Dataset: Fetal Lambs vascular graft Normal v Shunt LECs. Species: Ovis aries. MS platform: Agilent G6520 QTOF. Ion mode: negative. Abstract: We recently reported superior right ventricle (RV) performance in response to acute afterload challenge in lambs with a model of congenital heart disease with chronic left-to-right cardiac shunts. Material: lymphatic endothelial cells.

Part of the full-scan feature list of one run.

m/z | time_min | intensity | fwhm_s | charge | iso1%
223.132 | 2.11 | 1.9e4 | 19 | - | -
255.230 | 2.11 | 1.1e4 | 19 | 1 | 22
242.174 | 2.11 | 1.1e4 | 15 | 1 | 17
336.323 | 2.14 | 1.8e5 | 16 | 1 | 23
157.123 | 2.14 | 1.5e4 | 21 | 1 | 14
283.262 | 2.14 | 1.1e4 | 13 | - | -
308.292 | 2.14 | 1.0e4 | 16 | 1 | 30
585.332 | 2.14 | 5.9e3 | 14 | 1 | 43
366.334 | 2.14 | 4.5e3 | 16 | - | -
207.068 | 2.14 | 3.2e3 | 37 | - | -
171.136 | 2.14 | 2.7e3 | 19 | - | -
364.355 | 2.14 | 2.6e3 | 12 | - | -
388.810 | 2.16 | 2.7e3 | 14 | - | -
123.012 | 2.18 | 9.0e3 | 22 | - | -
129.092 | 2.18 | 2.4e3 | 24 | - | -
253.089 | 2.19 | 4.2e3 | 13 | - | -
535.509 | 2.19 | 2.6e3 | 6 | - | -
334.303 | 2.19 | 2.5e3 | 7 | - | -
284.262 | 2.19 | 2.5e3 | 9 | 1 | 18
245.041 | 2.21 | 3.6e3 | 11 | - | -
386.809 | 2.21 | 2.5e3 | 9 | - | -
205.157 | 2.23 | 6.2e3 | 11 | 1 | 19
255.085 | 2.24 | 6.1e3 | 26 | - | -
381.220 | 2.24 | 2.6e3 | 12 | - | -
121.034 | 2.29 | 2.7e3 | 21 | - | -
143.108 | 2.29 | 2.6e3 | 26 | - | -
245.038 | 2.43 | 6.8e3 | 6 | - | -
186.971 | 2.44 | 2.5e3 | 18 | - | -
172.956 | 2.53 | 1.1e4 | 22 | - | -
175.042 | 2.53 | 8.6e3 | 44 | - | -
245.039 | 2.53 | 7.4e3 | 12 | 1 | 13
154.946 | 2.54 | 1.1e4 | 22 | - | -
136.936 | 2.54 | 3.2e3 | 21 | 1 | 15
247.040 | 2.64 | 3.4e3 | 23 | - | -
236.179 | 2.73 | 2.4e3 | 7 | - | -
233.154 | 2.74 | 1.2e5 | 7 | 1 | 16
235.179 | 2.74 | 1.0e4 | 7 | - | -
255.087 | 2.76 | 5.0e3 | 16 | - | -
171.139 | 2.86 | 2.5e3 | 22 | - | -
248.971 | 2.88 | 2.8e4 | 9 | - | -
